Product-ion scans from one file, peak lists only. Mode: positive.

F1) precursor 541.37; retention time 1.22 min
531.9948:286 531.1553:158 525.3330:84 524.2892:412 523.2715:779 522.2909:999 505.3200:101 497.2858:124 496.2779:262 494.1819:97 469.2837:140 441.3264:108 428.3915:103 427.2639:324 426.2441:90 425.3233:200 421.2597:193 420.2725:82 413.2659:166 412.2287:239 411.2137:84 409.2866:245 408.3187:87 407.3126:138 395.1694:100 393.2840:127 369.4289:82 330.3290:148

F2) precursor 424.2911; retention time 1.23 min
409.2552:282 408.2909:427 407.2987:999 404.7714:113 397.2948:207 381.3703:340 380.3395:126 379.3354:270 329.2511:132 328.2159:281 310.2407:190 299.3626:129 271.1371:239 270.1747:157 269.2207:143 265.3256:722 264.2966:452 249.2882:384 248.2396:372 247.2391:984 246.2038:545 245.1481:120 235.2132:127 234.2628:161 232.1592:366 163.1546:108 149.1761:359 148.0987:551

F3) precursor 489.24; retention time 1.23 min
480.5610:126 473.3065:146 472.2492:394 471.2556:999 470.2153:896 453.3152:166 452.2473:141 445.3109:128 444.3701:139 413.3353:121 399.2585:150 376.1824:103 375.2360:127 374.1610:240 373.2408:106 360.2476:122 357.2715:128 343.2451:163 276.2040:110 274.2907:99 263.2189:145 262.2753:102 261.3004:111 260.1926:245 258.1471:134 244.2224:100 209.2288:264 208.2139:553

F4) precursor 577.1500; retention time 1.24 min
567.8136:94 567.1011:268 560.2841:259 559.2888:589 558.3083:999 553.7589:72 541.2978:109 540.1489:125 533.2811:93 532.3348:135 520.0831:79 503.4486:109 501.2402:68 475.1291:62 471.2178:90 463.3100:100 462.3724:74 461.3185:189 449.3920:92 448.2566:103 447.1849:257 445.2917:66 444.3936:62 443.1558:70 430.2610:97 429.3467:126 426.0669:72 413.4370:73

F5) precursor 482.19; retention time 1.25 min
473.3032:130 465.2368:418 464.2428:999 463.2192:725 446.3181:101 445.4930:94 438.1767:183 437.2374:211 424.4193:72 423.3680:72 422.2848:78 383.3036:80 382.4312:71 378.3324:71 369.2988:92 368.2419:130 367.2010:153 366.1972:138 354.3014:178 353.2792:149 352.2513:86 351.2000:96 350.2592:97 349.3034:80 335.2502:90 326.3233:79 301.1907:125 268.2221:111

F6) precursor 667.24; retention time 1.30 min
657.6889:347 656.9030:125 650.2981:427 649.2405:999 648.3471:997 647.6315:272 638.6998:149 636.1473:117 631.3293:141 630.3229:127 624.3467:133 623.3676:267 622.3662:227 602.1843:142 583.3129:138 553.3574:165 552.3171:154 551.3152:158 539.4849:230 538.4279:267 537.4323:186 534.3674:132 527.2206:172 520.2867:175 519.3564:126 466.3572:131 463.2858:137 429.3300:127

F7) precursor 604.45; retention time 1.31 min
594.6392:183 588.3220:117 587.2753:407 586.2748:772 585.3431:999 568.2397:166 567.1929:172 561.3292:81 560.3718:180 559.4177:169 544.2247:93 514.0779:108 506.3498:96 490.3557:102 489.3720:107 488.4309:126 486.4043:125 476.4295:89 474.2856:80 473.3135:88 472.3023:97 457.3358:137 456.2763:115 442.4626:78 438.3902:77 397.1835:199 353.2953:98 208.1179:144

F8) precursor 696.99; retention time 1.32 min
686.6303:131 680.3054:257 679.3253:515 678.4043:999 677.3277:987 660.2577:93 659.2896:96 653.4357:154 652.3833:205 651.4315:278 634.4196:115 624.4047:113 620.4696:74 606.2690:82 582.2090:181 581.2546:214 580.3185:158 579.3809:78 568.3375:147 567.3916:157 565.8403:142 550.3982:85 549.4094:95 548.6831:88 533.3003:78 527.3605:232 520.4558:107 510.3625:104

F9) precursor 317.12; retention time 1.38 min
300.2863:403 299.1845:806 298.1717:999 282.2849:128 280.2812:116 272.2168:214 271.1586:98 268.8340:124 256.2292:208 254.1810:125 236.0755:104 228.1727:320 227.1031:484 224.1931:199 211.1063:333 206.2610:185 204.1938:129 203.2094:502 201.0117:93 199.2100:123 196.1953:308 188.1383:122 185.1597:211 158.0895:149 147.1248:215 130.1235:109 129.0158:223 116.0599:112

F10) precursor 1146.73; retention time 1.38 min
1129.6232:99 1128.5896:171 1127.6021:162 1126.6750:48 1101.6191:47 1034.5750:214 1033.5303:507 1032.5924:459 1031.5544:287 991.5474:104 990.5182:107 987.5275:69 986.6561:73 972.5564:43 920.5592:52 836.5389:49 835.4580:92 819.5127:40 818.4139:68 723.4902:53 722.4117:240 721.4408:624 720.4144:999 638.5049:78 637.4326:114 608.3704:42 607.4183:83

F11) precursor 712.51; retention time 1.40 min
702.5134:52 696.4268:123 695.3655:420 694.4103:603 693.3381:559 670.5466:159 669.4359:999 668.5540:188 667.3878:89 598.3669:270 597.4130:375 596.3895:65 595.3148:62 585.2977:55 583.3607:71 582.4507:97 579.3870:66 571.3681:196 551.2446:67 546.3140:60 527.2084:70 501.3477:71 470.3743:57 372.4245:63 371.3517:55 370.2022:68 369.1407:125 365.1832:52

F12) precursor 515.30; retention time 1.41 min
499.2549:44 498.2719:106 497.2914:268 496.2686:195 479.0992:41 453.3069:71 452.2566:213 425.2990:47 401.2872:51 400.2558:56 386.2383:141 385.2515:60 383.1357:42 365.2006:77 301.2797:71 208.2038:999

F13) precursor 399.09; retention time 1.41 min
390.8092:149 389.9389:159 389.0984:139 382.2676:229 381.2480:999 380.2432:543 376.4272:87 375.7110:187 355.2591:83 353.1772:81 343.2236:307 339.1948:136 302.1624:130 298.0386:224 286.2812:305 284.1633:118 282.1844:101 279.0912:88 269.2154:100 268.1973:241 266.9853:115 251.2226:100 249.9868:415 229.1790:90 211.1398:113 208.2275:603 206.2037:133 175.0820:119

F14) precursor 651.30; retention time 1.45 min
641.8196:88 634.2896:363 633.2944:999 632.3575:912 622.5397:134 614.2480:137 608.3752:91 607.3468:523 606.2177:115 592.9150:113 588.1539:92 554.4976:104 553.5435:101 537.4604:148 536.3686:94 535.6427:93 534.8774:115 530.2880:117 523.3739:226 522.4058:250 518.2730:95 505.3194:87 504.3069:91 488.2757:88 443.5255:164 442.5383:101 434.3102:304 433.3153:197

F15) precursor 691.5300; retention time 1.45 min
674.2982:69 673.3535:231 672.3000:314 647.3898:46 632.3851:41 631.2808:182 630.3044:682 629.4563:109 570.2267:60 549.5050:448 529.1990:256 528.2003:999 527.1812:342 511.2862:196 510.2509:742 509.1965:288 468.2493:46 366.1487:193 365.1646:168 349.1914:56 348.2272:246 347.1521:236

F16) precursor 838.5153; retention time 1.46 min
822.2881:135 821.3837:352 820.3948:665 819.3552:694 801.1735:137 795.4240:102 794.3403:389 793.3353:131 777.2532:82 776.3494:86 740.4191:100 724.3819:134 723.4296:95 722.4155:83 710.3673:120 709.4105:82 708.2829:104 692.4093:82 675.3728:85 632.4999:86 631.5007:123 630.4979:192 629.5110:187 622.2690:86 496.2924:112 495.2383:125 424.3917:999 423.7560:89

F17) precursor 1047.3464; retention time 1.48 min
1032.4722:272 1031.3203:999 1030.2589:941 1012.1082:174 1005.0292:205 1004.1268:286 994.1881:195 993.1176:179 989.2683:143 988.3000:152 986.3715:211 951.5856:170 887.4301:141 886.2990:164 885.5135:154 851.3137:465 841.5181:843 840.6810:265 834.4523:146 833.3864:218 832.4607:193 734.2394:134 676.3869:142 634.6952:147 601.3596:140 544.1313:275 543.3173:351 411.4901:165

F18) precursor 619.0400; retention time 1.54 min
602.2505:96 601.3320:383 600.2363:388 588.2960:77 582.3590:55 575.4142:50 574.3468:100 560.3073:57 559.3534:115 547.3284:215 521.6024:80 520.5557:147 505.2878:50 503.3797:136 501.2805:109 490.3175:104 489.3253:51 487.4594:53 471.3534:53 456.4372:60 414.3872:55 413.3975:228 412.4297:173 411.4207:999 410.4403:608 409.4037:219 382.4660:68 318.2945:57

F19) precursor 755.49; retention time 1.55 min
746.0459:173 739.3501:418 738.2736:983 737.2986:999 736.3029:354 720.1517:148 713.5492:232 712.5088:747 711.3890:670 710.6316:188 696.5533:158 695.3799:298 694.4063:312 680.3855:139 649.1381:140 642.4800:129 641.4131:203 638.3870:275 627.5499:180 623.1929:150 613.4144:135 594.0306:124 592.5238:154 528.3559:118 502.2907:347 486.1598:376 431.3654:154 430.2328:169

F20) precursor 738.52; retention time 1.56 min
722.4080:97 721.3336:440 720.3109:319 719.3280:105 696.4957:240 695.3896:999 694.6133:127 677.3209:51 676.2893:46 674.3241:63 671.9296:46 640.4512:49 634.2596:62 625.6346:59 624.3471:95 623.4141:61 622.7488:54 615.3380:67 609.3398:57 598.4951:140 597.5453:230 577.2105:71 576.2843:48 575.3059:64 509.1115:54 495.4351:46 413.4849:48 396.2141:54

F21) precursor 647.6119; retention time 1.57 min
630.4252:227 629.3828:304 628.4070:297 621.7518:296 620.7353:999 620.0396:353 604.3616:56 603.4064:47 550.5547:42 549.6328:69 532.5020:54 527.1094:78 520.5547:60 519.4036:87 518.3427:84 517.5282:43 441.4445:146 440.4121:396 439.3437:120 423.3812:48 422.3527:54 414.4072:67 413.4906:263 411.4758:41 208.2650:62

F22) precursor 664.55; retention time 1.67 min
654.4980:73 647.3354:280 646.3318:787 645.3085:999 636.5933:286 634.4780:87 628.2883:166 627.2904:122 620.3503:217 619.2784:208 593.3859:99 592.3386:110 552.1594:69 550.2838:166 548.2496:144 543.1423:200 536.3557:158 535.2897:187 534.3615:112 532.2745:72 527.2449:407 526.6061:97 518.3508:102 516.3092:76 502.1812:74 477.2231:70 456.4371:140 435.3137:71

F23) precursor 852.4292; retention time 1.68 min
836.2432:88 835.3586:213 834.4073:308 808.3839:206 794.3251:90 793.2452:251 792.2681:959 791.1812:100 732.2831:99 691.1793:272 690.2094:999 689.2098:245 673.3193:145 672.2643:513 671.2260:188 638.6049:119 637.4482:79 636.4171:143 529.3156:106 528.3088:436 527.3591:276 511.3131:137 510.1883:330 509.1940:347 422.3236:152 366.1680:79 348.2811:108 347.1097:130

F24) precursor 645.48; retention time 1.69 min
635.1187:75 629.4108:81 628.4094:374 627.4457:999 626.3467:445 618.6345:287 609.3521:67 602.4976:101 601.3706:102 600.3191:80 548.4510:318 547.4124:88 531.4013:103 530.2234:96 518.4907:72 517.4218:290 516.2865:112 513.4030:74 498.4061:70 497.3636:82 440.4125:141 438.2978:254 437.4224:105 430.4338:63 429.3926:98 422.4908:153 413.5086:98 411.4186:64

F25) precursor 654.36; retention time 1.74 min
644.1916:56 637.4433:256 636.4860:368 635.6656:376 634.7700:182 627.4828:57 611.3264:41 610.4047:85 609.4072:77 557.4141:60 556.4392:124 555.5266:77 538.2966:46 527.3453:276 526.2838:999 525.5764:234 524.3827:204 509.1778:118 447.4922:280 445.4945:207 430.4391:149 429.4835:304 428.4667:72 427.4250:70 411.7278:41 224.2048:82

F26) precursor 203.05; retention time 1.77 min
186.0912:270 185.0371:999 184.1227:347 175.1004:128 162.1434:263 161.2021:174 159.0560:58 158.1713:634 157.2026:371 148.1582:735 143.0813:312 140.0852:196 136.0118:372 134.0531:596 132.0847:78 130.1181:208 129.0303:118 120.1358:790 116.0269:400 114.9429:64 107.1439:112 106.0456:959 94.0527:227 92.9142:204 88.0342:140 86.0742:182 84.0215:109 69.9828:102

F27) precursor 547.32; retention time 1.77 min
538.1307:46 537.0670:82 530.2838:181 529.2949:299 528.2732:261 503.2955:52 502.2507:45 433.2886:45 432.1980:47 416.1623:208 415.1642:999 399.2463:55 397.2541:52 332.1761:52 295.0186:49

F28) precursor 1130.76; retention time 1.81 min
1113.6703:65 1112.6195:136 1111.5988:123 1110.6562:60 1018.5779:103 1017.5999:423 1016.5725:403 1015.5872:345 975.5835:83 974.5287:106 971.5857:70 970.5653:67 969.5521:54 903.5729:43 820.4641:56 819.4705:61 802.4576:66 706.4822:146 705.4880:502 704.4830:999 622.4827:65 621.4889:118 592.3772:67 591.4020:137 508.3705:58 478.3519:69

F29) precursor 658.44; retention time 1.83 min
649.5111:80 642.4790:75 641.3351:649 640.3508:875 639.3212:999 632.6239:130 631.5687:392 630.5365:230 623.3730:133 622.3276:143 614.3617:156 596.3278:72 595.3884:109 544.3553:106 543.3710:113 542.3584:125 538.4203:91 530.3209:87 529.2123:171 527.0182:115 524.3480:82 512.4717:104 451.4082:71 443.3520:74 430.2820:102 360.2208:83 316.1722:81 244.1659:158

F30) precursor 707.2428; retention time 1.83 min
698.9825:100 693.4170:165 692.3154:354 691.3219:604 690.3868:526 689.4225:177 672.4584:80 665.3815:206 664.3917:129 650.5217:71 621.4016:90 610.3231:66 596.3632:67 595.3163:84 594.3767:118 593.3765:68 581.3170:71 580.3237:129 579.3495:121 576.2665:70 563.2631:77 562.3409:77 527.5455:62 500.3660:60 371.3678:160 367.2140:173 366.1935:999 365.1472:754

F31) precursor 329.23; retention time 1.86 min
320.9656:53 319.8283:67 312.2392:175 311.2264:252 310.1951:355 246.1678:41 231.1487:52 217.0412:110 215.1116:117 213.1790:48 211.1627:109 208.1661:999 201.1761:63 197.0567:347 185.1427:42 183.0889:42 169.1418:129 167.0053:138 136.1189:140

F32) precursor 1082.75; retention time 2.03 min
1065.5068:226 1064.5262:757 1063.5175:588 1046.4781:86 969.4907:151 968.4000:756 967.1304:82 951.4904:123 950.4883:196 867.2659:197 851.3444:434 816.4698:105 799.3972:172 798.4088:999 797.3586:475 781.4615:149 780.4565:116 727.2791:188 709.4548:150 685.4498:96 683.4313:423 682.3566:245 666.4034:119 665.3174:120 614.3320:100 600.4853:87 596.1794:136 595.1490:115

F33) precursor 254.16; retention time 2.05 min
237.1667:524 236.2047:319 235.1671:167 226.2738:71 220.2032:42 195.1100:999 194.1363:796 97.9950:130

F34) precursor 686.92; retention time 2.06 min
676.5831:73 669.3314:461 668.3580:999 667.3825:515 650.1822:61 649.3246:67 643.3282:116 642.4252:127 641.5136:113 572.2974:79 571.2919:124 570.3849:132 559.2560:61 558.3839:110 557.4475:230 556.4325:62 554.3663:79 553.3994:108 552.6646:83 540.3319:62 539.3644:78 538.3322:63 525.3636:62 524.3073:95 459.3929:64 434.3144:88 428.1006:66 344.2281:66

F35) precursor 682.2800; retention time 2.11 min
672.6266:81 665.2834:269 664.2540:893 663.1482:999 653.6866:121 646.3760:81 645.1803:118 639.3671:68 638.2667:150 637.3497:306 610.4195:65 593.3173:79 592.3796:66 576.4196:69 569.4561:87 568.4016:139 567.3340:124 566.2618:238 554.4749:134 553.3707:139 552.4230:172 551.4762:67 550.3282:73 549.3937:81 535.3674:92 527.3308:106 518.5709:71 453.3629:86

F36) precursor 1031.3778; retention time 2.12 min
1017.6957:90 1016.3074:138 1015.3582:448 1014.3793:432 997.4003:76 996.3539:77 989.4025:176 988.5463:119 973.2256:347 972.2545:397 971.3163:104 934.0681:93 920.6075:189 919.5516:266 918.4893:134 915.0231:104 912.2352:139 871.1117:103 870.2032:277 869.1334:200 825.5907:93 690.3796:140 689.1962:182 608.5680:84 529.2043:72 528.2225:715 527.1611:999 366.1478:91

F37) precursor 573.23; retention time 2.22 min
564.5320:115 563.4119:191 556.2538:248 555.2867:847 554.2728:598 537.3536:100 529.2701:308 528.1703:999 508.0750:213 474.2431:79 459.3403:64 458.3343:122 457.2945:146 455.3405:63 453.2563:125 444.3295:86 441.2054:78 439.1661:66 427.3230:126 426.3564:99 425.4151:64 409.3145:107 373.3492:60 361.3011:80 358.3041:88 345.2397:71 344.2261:82 340.2231:61

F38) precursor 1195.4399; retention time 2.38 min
1178.4629:132 1177.4318:311 1176.4242:336 1175.7289:133 1173.3447:152 1135.3788:369 1134.2643:999 1133.5227:284 1106.7294:111 1106.0402:152 1075.4807:166 1033.5723:119 1032.3892:375 1031.2887:107 870.1458:140 869.3226:115 868.2725:120 867.0745:110 853.6797:88 852.6199:184 851.4923:199 810.2150:84 703.1749:79 691.2891:117 690.2834:958 689.1708:900 607.1367:91 377.4652:90

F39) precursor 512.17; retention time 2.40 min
503.1141:117 502.1568:102 496.3982:134 495.2351:504 494.2755:999 493.2492:696 476.3008:105 468.3493:220 467.3375:166 423.2901:144 414.3081:104 399.3661:139 398.2208:158 397.3085:126 396.2804:231 395.3841:123 394.4300:123 384.2512:115 383.1719:145 382.2424:156 380.1935:112 379.1637:97 365.2147:285 364.4369:107 350.1396:124 326.2603:113 302.2859:109 206.1858:167

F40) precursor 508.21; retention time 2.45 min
499.8114:98 498.5310:216 492.3745:96 491.2778:315 490.2608:820 489.3240:650 472.4039:112 471.3291:101 464.2970:152 463.3203:106 437.3421:263 436.3071:92 426.2994:176 417.3191:97 395.2765:133 394.2523:162 393.2230:145 392.2578:81 391.3055:188 380.3141:116 379.2888:171 376.3023:115 347.1219:999 345.2500:142 311.2681:144 310.2291:162 208.1624:114 166.1657:148

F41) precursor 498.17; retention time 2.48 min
488.0323:229 482.3187:195 481.3361:721 480.3177:999 479.2933:762 454.2508:128 453.3015:217 423.2479:165 395.4160:96 385.1940:227 384.2726:140 383.2549:197 382.4198:176 381.3391:125 370.2106:442 369.2292:327 368.2009:146 366.1930:134 365.2156:150 352.1729:108 351.2369:175 350.3157:128 323.3314:109 310.2228:151 272.0890:479 255.1259:485 254.2332:174 175.1108:180

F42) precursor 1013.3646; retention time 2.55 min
997.3480:65 996.3499:131 995.2134:132 956.2998:76 955.2531:311 954.2803:661 953.2917:999 894.2552:126 893.2145:164 853.2716:268 852.2616:588 851.2389:793 835.3103:133 834.2897:353 833.2506:507 791.3307:85 691.2552:128 690.2319:338 689.2317:704 673.3106:89 672.2864:241 671.2678:496 629.1996:65 528.2726:129 527.3068:282 510.1732:124 509.1665:371 347.2635:88

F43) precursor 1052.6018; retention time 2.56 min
1037.6178:200 1035.4380:375 1034.4304:999 1033.2200:730 1021.3921:229 1016.4495:160 1008.5471:159 1007.5933:237 990.1304:172 987.6888:143 986.0239:218 937.4124:174 924.4749:177 891.5392:146 890.4486:208 878.6111:126 851.1542:133 844.1969:197 837.7946:154 832.2350:126 797.4250:177 769.3811:143 734.7214:163 732.4304:123 689.3094:215 607.1304:130 569.3327:131 547.1117:141

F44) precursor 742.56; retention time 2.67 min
726.3457:185 725.3591:730 724.3451:756 723.3352:441 706.3510:105 699.3491:130 698.4675:207 697.4635:82 681.3810:99 680.5007:70 678.4559:120 653.2578:75 652.3657:75 628.4106:115 627.3389:81 626.3387:107 613.3143:100 612.2768:71 610.3447:84 595.4534:88 594.4336:71 581.2865:79 529.4581:220 527.3203:999 488.2708:136 487.2952:134 486.3147:128 238.9870:132

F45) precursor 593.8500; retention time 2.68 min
584.0671:135 577.2534:210 576.2423:739 575.3613:999 574.5477:428 558.3842:87 557.3439:128 550.2881:162 549.4141:140 536.4725:82 522.4093:124 518.3713:85 495.3080:101 494.3358:84 493.1861:80 489.3789:82 480.3723:96 479.2694:217 478.3286:241 477.3513:106 476.3469:91 465.3697:82 464.4569:148 462.2350:82 446.2542:77 431.2828:106 430.2763:81 326.3392:118

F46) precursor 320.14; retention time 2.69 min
310.1314:331 303.2269:329 302.1530:513 301.1935:999 284.2016:66 276.3027:72 275.2498:82 274.2310:131 273.2483:50 261.1167:253 260.3173:136 258.1825:161 257.2332:49 256.0764:51 254.8809:121 234.9744:40 230.1286:64 229.1671:248 224.2576:160 211.2392:52 205.2514:66 204.0962:696 191.1200:168 186.0605:64 148.1724:93

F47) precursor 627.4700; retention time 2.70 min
617.6085:88 611.3082:100 610.3326:424 609.3445:999 608.2892:847 591.4095:91 584.3096:151 583.2953:232 582.3381:177 564.3137:103 530.3627:169 527.3678:116 514.4407:97 513.4266:189 512.3854:263 511.3751:165 507.3997:88 499.4057:100 498.2964:242 494.3973:96 480.3760:146 479.3246:114 464.3278:90 451.4543:93 422.3794:144 420.3242:137 411.4785:216 208.1550:118

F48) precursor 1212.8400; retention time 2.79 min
1197.9679:425 1195.1292:507 1194.3545:999 1193.3027:507 1181.3948:417 1168.5475:285 1151.3508:357 1130.9885:328 1129.9323:330 1056.2743:246 1051.2218:339 1050.4034:300 1034.7979:368 1032.7527:265 1016.8406:324 985.6632:264 982.9266:313 931.4233:225 929.8990:300 914.8232:232 883.0479:228 867.2576:682 851.2881:520 708.1233:352 707.1403:707 705.0729:261 689.3384:240 545.1141:301

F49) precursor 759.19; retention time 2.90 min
749.1448:85 742.3215:199 741.2866:999 740.2616:819 723.3137:127 722.3617:102 715.3695:127 714.2194:258 697.3899:76 680.3526:81 677.4314:99 669.3303:99 644.3752:135 643.2831:89 640.7744:84 639.5144:78 631.2812:122 630.2938:114 628.2646:80 627.2520:77 612.3652:83 611.3189:84 596.3480:103 588.2769:135 543.3076:160 527.2333:261 507.2777:112 255.0319:905

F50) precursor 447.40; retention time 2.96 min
438.8546:69 437.9846:186 437.0977:114 430.3333:193 429.3587:999 428.2625:764 411.1908:123 410.1615:91 404.3795:67 403.2639:71 402.2782:116 401.3115:63 358.2277:71 357.1707:73 334.3409:72 333.2419:82 331.2335:94 320.3219:105 319.3298:131 318.2927:111 302.2746:60 301.3023:203 300.1404:100 282.0974:78 260.2333:87 243.1977:62 224.1787:253 208.2504:124

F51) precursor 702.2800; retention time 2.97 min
692.0999:113 685.3774:305 684.3635:642 683.2661:999 672.3250:58 671.3519:74 666.3840:59 665.3798:120 658.3335:135 657.1593:287 643.6073:72 641.4575:68 611.3515:80 589.3435:98 588.3956:109 587.2670:67 586.3384:284 585.3561:58 573.3438:151 572.3953:182 570.2942:74 569.2966:57 568.2755:100 554.3826:119 527.2308:86 526.2610:59 498.2210:83 441.2209:58

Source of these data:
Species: Pseudomonas
MS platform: LTQ FT
Preparation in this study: Bacterial colonies on agar sampled directly by nanospray desorption electrospray ionisation (nanoDESI) MS/MS on an LTQ FT instrument.
Material: bacterial colony
Method: nanoDESI LTQ FT
Data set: MS/MS networking guided analysis of molecule and gene cluster families - Figure 1
Accession: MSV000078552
